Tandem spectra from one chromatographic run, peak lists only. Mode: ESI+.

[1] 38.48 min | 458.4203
156.159 [4] 174.070 [30]
325.290 [100] 326.274 [11]
440.400 [9] 441.421 [4]

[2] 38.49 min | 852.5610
146.981 [9] 184.073 [88]
219.173 [17] 272.709 [7]
319.296 [7] 328.089 [11]
384.154 [26] 416.180 [45]
472.353 [8] 546.251 [13]
574.325 [19] 602.318 [32]
634.344 [100] 710.372 [12]
736.428 [8] 738.360 [18]
752.427 [13] 764.418 [33]
780.409 [15] 792.493 [65]
795.441 [31] 796.449 [46]

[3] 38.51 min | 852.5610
286.973 [12] 416.135 [12]
546.384 [14] 574.433 [6]
588.147 [7] 588.890 [5]
602.387 [31] 634.402 [85]
647.902 [5] 667.553 [6]
738.421 [5] 740.518 [9]
764.546 [27] 765.369 [14]
780.689 [9] 792.612 [100]
793.723 [34] 794.578 [6]
795.459 [29] 796.568 [88]
816.422 [5] 834.686 [6]

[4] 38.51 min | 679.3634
99.000 [5] 126.935 [6]
133.086 [13] 184.073 [100]
185.076 [24] 186.078 [16]
186.154 [5] 197.948 [6]
207.173 [6] 223.046 [5]
230.889 [6] 262.774 [6]
275.098 [6] 288.742 [5]
388.105 [6] 432.441 [6]
567.059 [6] 632.968 [7]
651.377 [5]

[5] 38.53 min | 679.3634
184.067 [49] 336.260 [14]
377.363 [11] 434.106 [19]
473.410 [15] 505.305 [17]
533.632 [15] 536.418 [18]
541.265 [18] 556.024 [23]
565.493 [15] 594.311 [22]
607.431 [18] 608.472 [16]
609.513 [18] 620.257 [19]
623.275 [35] 647.055 [24]
650.611 [16] 661.456 [100]
662.591 [71] 669.857 [23]

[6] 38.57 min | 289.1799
89.121 [7] 97.057 [7]
105.120 [4] 109.009 [10]
143.190 [5] 161.122 [10]
183.139 [19] 189.121 [14]
219.183 [8] 225.095 [25]
229.199 [20] 244.270 [7]
245.171 [11] 246.200 [8]
253.231 [21] 271.265 [100]

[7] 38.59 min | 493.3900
265.218 [10] 271.269 [9]
333.358 [7] 337.171 [7]
349.287 [59] 363.219 [8]
389.365 [10] 405.056 [8]
408.454 [10] 417.427 [12]
429.766 [8] 433.174 [49]
435.364 [21] 436.500 [8]
449.145 [26] 451.318 [15]
457.244 [20] 462.284 [8]
463.442 [8] 475.362 [100]
476.224 [36] 484.109 [12]

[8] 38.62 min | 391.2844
113.058 [12] 123.041 [4]
148.928 [60] 165.111 [6]
167.146 [4] 173.064 [4]
215.266 [2] 261.174 [21]
269.248 [2] 279.140 [100]
306.108 [7] 326.015 [3]
331.140 [12] 333.935 [11]
335.116 [12] 346.102 [2]
347.314 [10] 355.174 [11]
361.305 [9] 364.744 [6]
373.450 [40] 374.255 [9]

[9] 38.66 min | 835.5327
332.190 [8] 345.285 [13]
357.188 [7] 479.374 [39]
481.378 [13] 490.474 [12]
496.264 [8] 497.309 [22]
499.292 [19] 500.287 [14]
650.290 [10] 670.945 [9]
704.196 [11] 708.234 [8]
737.915 [11] 747.726 [12]
748.621 [100] 761.548 [24]
776.648 [51] 804.273 [15]
817.609 [48] 818.740 [17]

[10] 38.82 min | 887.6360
286.868 [43] 455.336 [100]
530.329 [20] 560.327 [13]
585.710 [11] 621.546 [12]
623.745 [10] 627.868 [10]
633.403 [14] 645.585 [9]
725.413 [11] 760.457 [13]
768.461 [9] 770.620 [10]
798.191 [15] 801.542 [23]
802.474 [13] 811.771 [10]
827.505 [29] 830.286 [10]
851.782 [26] 869.638 [41]

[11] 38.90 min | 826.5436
184.110 [29] 222.077 [9]
470.283 [17] 490.426 [14]
508.452 [17] 531.321 [9]
545.313 [9] 558.518 [12]
586.469 [11] 606.461 [26]
608.127 [11] 620.489 [18]
641.666 [46] 646.615 [20]
739.757 [19] 766.510 [16]
767.631 [80] 790.691 [28]
791.755 [9] 805.172 [10]
808.537 [100] 809.487 [14]

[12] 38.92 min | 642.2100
283.011 [15] 302.845 [16]
311.288 [18] 346.710 [14]
361.390 [100] 423.963 [12]
448.991 [12] 472.546 [22]
473.363 [19] 513.569 [11]
521.969 [28] 557.130 [29]
569.360 [23] 571.441 [13]
580.346 [21] 582.407 [94]
597.605 [35] 605.778 [25]
613.667 [14] 623.495 [69]
624.451 [33] 625.340 [17]

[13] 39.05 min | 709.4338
94.105 [5] 125.000 [7]
146.982 [9] 175.804 [7]
184.073 [100] 185.076 [19]
186.076 [9] 234.769 [6]
261.953 [7] 297.765 [6]
302.049 [6] 332.984 [6]
378.068 [6] 393.994 [7]
425.378 [6] 504.545 [6]
526.458 [28]

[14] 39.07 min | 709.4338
184.083 [28] 261.011 [8]
351.093 [9] 465.823 [9]
482.528 [29] 483.565 [19]
519.354 [10] 523.634 [11]
547.888 [8] 568.434 [14]
585.701 [65] 589.551 [8]
611.331 [12] 629.907 [20]
647.500 [9] 649.218 [32]
650.563 [100] 674.375 [18]
676.852 [10] 691.578 [36]
692.542 [24] 699.870 [15]

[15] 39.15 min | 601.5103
199.141 [2] 204.124 [9]
211.190 [3] 222.149 [2]
269.265 [7] 270.225 [17]
271.298 [7] 283.350 [4]
289.348 [3] 313.275 [71]
314.263 [100] 315.340 [50]
326.188 [2] 341.288 [3]
343.391 [4] 344.377 [5]
345.381 [6] 368.391 [4]
474.296 [3] 537.441 [3]
545.455 [3] 583.437 [8]

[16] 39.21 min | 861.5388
184.958 [10] 282.983 [14]
285.017 [10] 314.333 [11]
394.709 [8] 523.285 [15]
536.893 [11] 579.427 [9]
599.627 [25] 600.612 [32]
601.632 [100] 604.537 [9]
676.692 [13] 681.566 [9]
774.671 [14] 776.269 [8]
805.510 [10] 807.440 [13]
818.491 [14] 843.028 [14]
843.707 [39] 844.754 [20]

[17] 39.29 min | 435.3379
85.116 [4] 127.078 [10]
128.149 [7] 141.131 [10]
142.041 [8] 208.962 [4]
210.821 [8] 212.935 [5]
225.087 [5] 275.106 [6]
276.134 [13] 277.119 [16]
289.130 [8] 290.098 [11]
291.126 [16] 295.190 [6]
320.855 [32] 322.881 [100]
323.878 [6] 324.913 [33]
417.309 [10] 435.333 [21]

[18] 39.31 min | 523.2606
130.953 [7] 141.029 [4]
144.053 [3] 145.072 [2]
158.966 [100] 214.994 [53]
253.077 [47] 271.120 [5]
368.341 [6] 369.382 [6]
463.118 [3] 467.245 [3]
504.406 [21] 505.307 [32]

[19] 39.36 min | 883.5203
184.073 [7] 203.053 [3]
265.008 [4] 283.019 [100]
284.022 [31] 285.023 [20]
313.273 [6] 314.277 [6]
315.279 [3] 599.502 [2]
600.506 [3] 601.509 [10]
621.489 [3] 622.486 [4]
623.491 [15] 883.519 [4]

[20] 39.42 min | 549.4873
123.076 [2] 135.077 [2]
149.139 [1] 211.186 [8]
219.276 [2] 237.220 [6]
239.128 [2] 247.243 [3]
265.234 [18] 267.279 [1]
293.251 [1] 313.281 [12]
321.266 [7] 377.396 [1]
394.753 [2] 475.469 [5]
493.448 [1] 506.469 [1]
531.449 [32] 532.441 [2]
540.700 [2] 549.495 [100]

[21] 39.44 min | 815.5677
125.000 [4] 184.073 [100]
185.076 [7] 219.173 [2]
415.282 [3] 423.270 [12]
815.563 [38]

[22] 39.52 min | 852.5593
184.057 [15] 397.413 [11]
514.516 [7] 571.355 [14]
585.596 [13] 595.104 [6]
624.373 [14] 634.339 [92]
635.524 [31] 664.612 [17]
665.793 [12] 676.465 [10]
690.541 [19] 765.623 [9]
780.117 [10] 793.619 [100]
794.861 [15] 816.724 [19]
833.958 [7] 836.210 [8]
837.170 [19] 843.175 [18]

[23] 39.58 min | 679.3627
94.997 [5] 108.013 [5]
138.993 [8] 184.073 [100]
185.077 [15] 186.077 [9]
225.067 [11] 232.868 [5]
246.867 [5] 280.701 [5]
285.005 [9] 309.279 [11]
325.171 [6] 373.113 [11]
396.424 [5] 415.176 [12]
425.485 [6] 479.077 [21]
537.132 [34] 621.344 [34]
650.050 [8] 660.922 [6]

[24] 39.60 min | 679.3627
309.291 [26] 345.272 [13]
359.205 [13] 363.272 [13]
423.303 [10] 478.566 [6]
491.419 [36] 535.453 [21]
537.379 [29] 538.101 [32]
574.617 [29] 617.317 [13]
619.612 [16] 620.650 [66]
623.647 [13] 643.325 [30]
647.192 [26] 650.887 [28]
661.646 [100] 663.735 [33]

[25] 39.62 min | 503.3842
221.076 [10] 281.180 [30]
315.230 [11] 361.244 [11]
374.355 [9] 377.213 [50]
381.447 [14] 386.290 [6]
403.239 [11] 407.205 [9]
415.019 [11] 425.182 [5]
429.251 [12] 442.207 [16]
443.209 [8] 447.333 [7]
459.513 [10] 461.275 [12]
467.517 [7] 471.328 [9]
485.405 [100] 486.438 [19]

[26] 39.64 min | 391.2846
104.991 [4] 113.155 [27]
133.034 [3] 149.033 [100]
149.895 [3] 167.154 [2]
177.092 [5] 208.211 [6]
257.938 [4] 261.208 [14]
275.120 [3] 279.247 [87]
286.191 [3] 303.238 [9]
309.378 [2] 315.344 [2]
319.170 [4] 331.063 [12]
373.312 [32] 374.233 [15]

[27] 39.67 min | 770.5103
184.073 [21] 185.076 [1]
219.174 [1] 334.175 [9]
552.342 [24] 770.509 [100]

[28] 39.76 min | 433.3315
85.085 [13] 127.134 [40]
141.109 [48] 148.958 [10]
208.955 [2] 275.115 [98]
287.945 [2] 289.106 [100]
289.807 [2] 293.184 [7]
307.086 [11] 320.871 [17]
323.012 [13]

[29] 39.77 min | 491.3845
207.113 [13] 211.077 [10]
223.091 [7] 268.075 [8]
270.172 [9] 289.304 [7]
353.419 [13] 357.236 [10]
363.245 [13] 379.346 [26]
381.273 [8] 387.062 [8]
405.934 [11] 412.999 [7]
417.347 [7] 432.112 [9]
433.399 [19] 455.103 [20]
456.409 [14] 459.321 [18]
473.404 [100] 474.316 [49]

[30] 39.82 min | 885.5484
92.094 [4] 120.969 [3]
184.073 [100] 185.076 [9]
188.846 [3] 269.225 [6]
283.016 [8] 284.022 [4]
293.705 [4] 313.274 [9]
332.048 [3] 339.290 [12]
344.360 [3] 369.278 [9]
426.721 [3] 493.287 [3]
496.827 [3] 625.517 [35]
778.913 [4] 788.948 [4]
830.114 [4]

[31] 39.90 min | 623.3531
161.096 [2] 207.063 [3]
225.067 [10] 226.071 [7]
227.073 [3] 229.098 [6]
230.102 [5] 231.104 [2]
239.083 [8] 240.086 [6]
241.088 [3] 281.130 [2]
282.133 [2] 337.193 [2]
338.196 [4] 339.199 [2]
415.179 [5] 416.183 [15]
417.185 [13] 481.079 [2]
567.290 [2] 623.353 [100]

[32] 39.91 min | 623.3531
207.105 [7] 225.037 [29]
226.079 [14] 227.055 [6]
229.139 [7] 231.131 [14]
240.163 [20] 271.191 [7]
313.217 [5] 337.366 [25]
338.155 [46] 339.279 [27]
415.256 [43] 416.233 [100]
417.276 [90] 434.218 [6]
481.068 [78] 511.236 [12]
566.267 [9] 567.353 [46]
568.163 [7] 605.743 [5]

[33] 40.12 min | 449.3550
99.121 [11] 141.162 [70]
142.168 [39] 148.976 [9]
167.024 [7] 289.076 [12]
290.198 [36] 291.191 [36]
307.228 [12] 308.224 [72]
309.194 [100] 313.231 [5]
329.245 [5] 337.139 [8]
389.342 [14] 391.113 [7]
393.084 [87] 394.175 [4]
413.383 [8] 417.276 [5]
431.514 [44] 432.502 [9]

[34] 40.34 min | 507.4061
193.202 [6] 223.069 [4]
225.044 [10] 283.120 [5]
297.306 [4] 301.280 [5]
333.336 [7] 371.321 [4]
377.367 [5] 395.207 [6]
409.356 [8] 447.232 [8]
449.318 [13] 451.207 [17]
468.763 [4] 471.510 [19]
477.098 [6] 479.365 [6]
489.417 [100] 490.385 [27]
491.117 [5] 499.131 [13]

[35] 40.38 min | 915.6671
248.045 [11] 469.337 [100]
557.356 [8] 559.034 [9]
597.632 [10] 611.239 [11]
642.504 [20] 655.589 [8]
656.773 [10] 749.278 [9]
774.139 [10] 825.804 [8]
827.806 [8] 828.511 [8]
835.501 [16] 841.732 [8]
853.726 [8] 857.823 [25]
874.311 [8] 879.434 [10]
896.221 [12] 897.698 [34]

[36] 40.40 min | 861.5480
300.069 [22] 425.294 [22]
460.124 [25] 494.441 [25]
505.212 [47] 517.723 [25]
601.717 [12] 603.470 [23]
619.416 [19] 643.454 [24]
669.670 [25] 675.315 [22]
678.525 [16] 689.583 [14]
699.586 [42] 726.374 [18]
774.533 [19] 787.529 [18]
802.813 [36] 822.735 [29]
843.677 [100] 844.396 [14]

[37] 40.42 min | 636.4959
183.976 [8] 261.180 [3]
311.048 [3] 436.442 [3]
525.336 [5] 544.466 [5]
579.288 [5] 581.200 [100]
581.818 [4] 583.551 [3]

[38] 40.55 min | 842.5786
264.774 [12] 337.408 [12]
449.329 [39] 450.447 [18]
463.259 [12] 489.375 [11]
560.506 [35] 561.246 [16]
581.892 [12] 624.437 [16]
637.425 [11] 657.570 [16]
662.776 [15] 724.362 [12]
755.605 [25] 772.376 [16]
783.807 [28] 794.157 [13]
798.600 [12] 807.597 [12]
808.612 [12] 824.619 [100]

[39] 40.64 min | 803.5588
184.084 [6] 203.185 [4]
204.217 [4] 219.100 [85]
220.147 [63] 221.269 [14]
503.190 [2] 506.200 [3]
560.220 [4] 561.393 [5]
562.344 [5] 617.215 [3]
618.537 [6] 674.358 [4]
680.830 [3] 699.634 [3]
728.629 [3] 730.305 [18]
744.374 [2] 762.821 [2]
785.599 [41] 786.496 [100]

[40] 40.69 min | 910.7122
283.059 [8] 285.083 [13]
369.350 [6] 464.109 [7]
474.159 [6] 475.264 [8]
648.593 [19] 649.647 [81]
650.709 [41] 651.691 [100]
666.499 [6] 667.469 [12]
693.351 [28] 754.740 [7]
767.540 [6] 807.854 [6]
809.549 [6] 824.421 [7]
831.462 [5] 850.640 [8]
893.552 [35] 894.561 [9]

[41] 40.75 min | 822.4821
300.285 [31] 337.088 [40]
343.285 [12] 492.273 [39]
518.297 [100] 604.493 [16]
629.652 [18] 637.514 [25]
763.739 [33] 803.785 [11]
805.393 [30]

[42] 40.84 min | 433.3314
99.030 [12] 127.100 [8]
149.093 [26] 166.998 [4]
180.194 [4] 208.966 [19]
210.917 [5] 275.217 [39]
279.208 [4] 289.141 [29]
309.361 [9] 319.044 [20]
320.951 [100] 322.948 [100]
343.985 [15] 345.152 [4]
377.177 [8] 415.361 [11]

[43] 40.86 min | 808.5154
152.006 [7] 153.010 [1]
219.174 [3] 220.177 [2]
221.181 [1] 241.156 [3]
242.159 [3] 243.163 [1]
370.173 [11] 371.177 [13]
372.179 [5] 588.341 [2]
589.343 [8] 590.346 [10]
808.513 [100]

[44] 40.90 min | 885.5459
184.002 [2] 282.960 [83]
283.928 [21] 285.049 [22]
287.276 [3] 339.218 [3]
385.187 [3] 441.292 [2]
449.251 [5] 547.317 [2]
601.798 [13] 603.483 [32]
623.582 [4] 624.646 [25]
625.548 [100] 642.636 [10]
643.672 [11] 667.404 [16]
731.826 [2] 765.604 [3]
867.661 [5]

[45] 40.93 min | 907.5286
282.976 [20] 625.543 [11]
647.556 [100] 665.553 [4]

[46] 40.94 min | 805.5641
241.102 [9] 370.171 [52]
588.372 [100]

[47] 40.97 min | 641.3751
179.038 [4] 194.981 [100]
324.346 [4] 328.373 [3]
354.337 [3] 431.351 [4]
469.459 [4] 511.154 [5]
535.445 [4] 539.563 [4]
543.448 [4] 553.379 [5]
581.309 [12] 588.555 [5]
597.568 [6] 606.644 [5]
607.470 [3] 619.315 [4]
620.815 [7] 623.039 [12]
623.751 [10] 624.601 [5]

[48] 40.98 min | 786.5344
184.176 [14] 502.312 [5]
503.242 [14] 566.340 [13]
568.316 [6] 573.408 [13]
588.553 [12] 698.630 [9]
718.409 [26] 727.384 [57]
730.301 [14] 768.667 [22]
786.544 [100]

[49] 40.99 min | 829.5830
93.010 [3] 125.001 [4]
125.927 [3] 128.890 [3]
131.002 [3] 184.073 [100]
185.076 [11] 219.174 [61]
234.823 [3] 245.102 [3]
288.007 [4] 289.964 [3]
373.444 [3] 514.089 [3]
573.303 [3] 644.899 [4]
663.224 [3]

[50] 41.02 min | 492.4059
236.197 [100] 270.236 [7]
280.966 [4] 291.184 [5]
436.316 [5] 447.528 [19]
461.294 [5] 462.717 [15]
474.564 [24]

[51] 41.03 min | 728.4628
162.935 [7] 184.007 [100]
220.082 [10] 469.187 [4]
494.338 [10] 545.653 [5]
567.893 [11] 608.915 [5]
631.420 [7] 653.415 [4]
668.192 [17] 668.833 [5]
672.226 [19] 692.357 [21]
696.305 [6] 701.935 [9]
714.782 [19]

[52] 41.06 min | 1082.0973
450.301 [10] 649.483 [10]
685.571 [7] 745.708 [10]
758.644 [16] 807.423 [30]
904.541 [19] 919.587 [33]
920.646 [28] 926.674 [17]
962.516 [18] 1044.636 [30]
1046.557 [39] 1065.239 [100]

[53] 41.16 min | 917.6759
390.003 [6] 442.438 [4]
469.418 [74] 470.483 [100]
471.444 [45] 633.308 [5]
637.334 [10] 644.453 [5]
698.287 [7] 739.676 [6]
768.667 [5] 797.766 [11]
806.943 [9] 832.625 [14]
854.725 [5] 857.844 [8]
858.758 [5] 873.752 [6]
881.599 [56] 899.479 [22]
900.518 [8] 901.141 [6]

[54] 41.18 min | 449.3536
85.119 [18] 99.063 [23]
100.024 [14] 141.075 [47]
142.079 [77] 149.017 [2]
167.069 [6] 289.210 [30]
290.202 [54] 291.241 [100]
308.259 [51] 309.282 [62]
326.212 [4] 337.179 [7]
351.153 [4] 388.915 [5]
393.161 [11] 417.123 [6]
421.227 [3] 431.522 [19]
432.505 [3]

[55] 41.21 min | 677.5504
183.996 [100] 185.083 [37]
186.058 [19] 432.129 [4]
450.672 [2] 459.207 [7]
460.206 [3] 659.717 [27]
661.439 [6]

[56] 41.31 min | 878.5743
287.034 [53] 328.964 [15]
478.766 [20] 523.595 [18]
554.604 [22] 590.241 [19]
636.741 [15] 651.517 [14]
678.170 [16] 678.995 [20]
679.705 [18] 693.516 [27]
695.824 [24] 791.640 [49]
793.571 [19] 805.267 [38]
816.617 [20] 818.670 [16]
819.821 [100] 856.335 [23]
860.560 [20] 861.332 [20]

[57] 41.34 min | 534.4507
203.040 [7] 266.996 [28]
394.334 [26] 413.350 [24]
420.184 [9] 429.372 [54]
454.512 [11] 460.298 [22]
468.447 [24] 476.221 [22]
478.356 [24] 493.228 [44]
506.562 [6] 516.395 [100]
517.530 [42] 524.939 [40]
531.132 [34]

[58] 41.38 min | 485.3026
141.103 [20] 197.091 [16]
239.102 [46] 255.200 [58]
275.264 [59] 307.114 [80]
308.372 [22] 313.263 [30]
315.030 [23] 323.062 [32]
328.119 [27] 351.024 [15]
362.194 [15] 388.293 [100]
413.380 [54] 426.476 [18]
427.282 [55] 442.985 [17]
455.454 [64] 458.174 [18]
467.376 [34] 468.570 [93]

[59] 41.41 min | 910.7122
283.111 [50] 283.988 [15]
287.294 [20] 342.366 [5]
499.473 [5] 505.381 [18]
563.655 [12] 628.584 [16]
635.672 [12] 648.930 [14]
649.674 [42] 650.505 [100]
651.602 [29] 693.568 [19]
777.005 [12] 791.607 [42]
813.316 [7] 825.688 [30]
872.529 [16] 881.865 [6]
892.745 [15]

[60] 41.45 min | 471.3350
171.005 [2] 172.008 [1]
329.172 [8] 330.175 [17]
331.178 [5] 471.334 [100]

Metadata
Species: Homo sapiens
Mass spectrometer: LTQ Orbitrap Velos
This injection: strain: Calu-3; method: lipidomics LC-MS/MS, positive mode, C18 column, LTQ Orbitrap Velos; treatment: mock infection; time: 12 h; extract: MPLEx chloroform/methanol, organic phase (lipids); material: cultured lung cells, lipid extract
Project: Human Calu-3 cell lipidome response to H1N1
Accession: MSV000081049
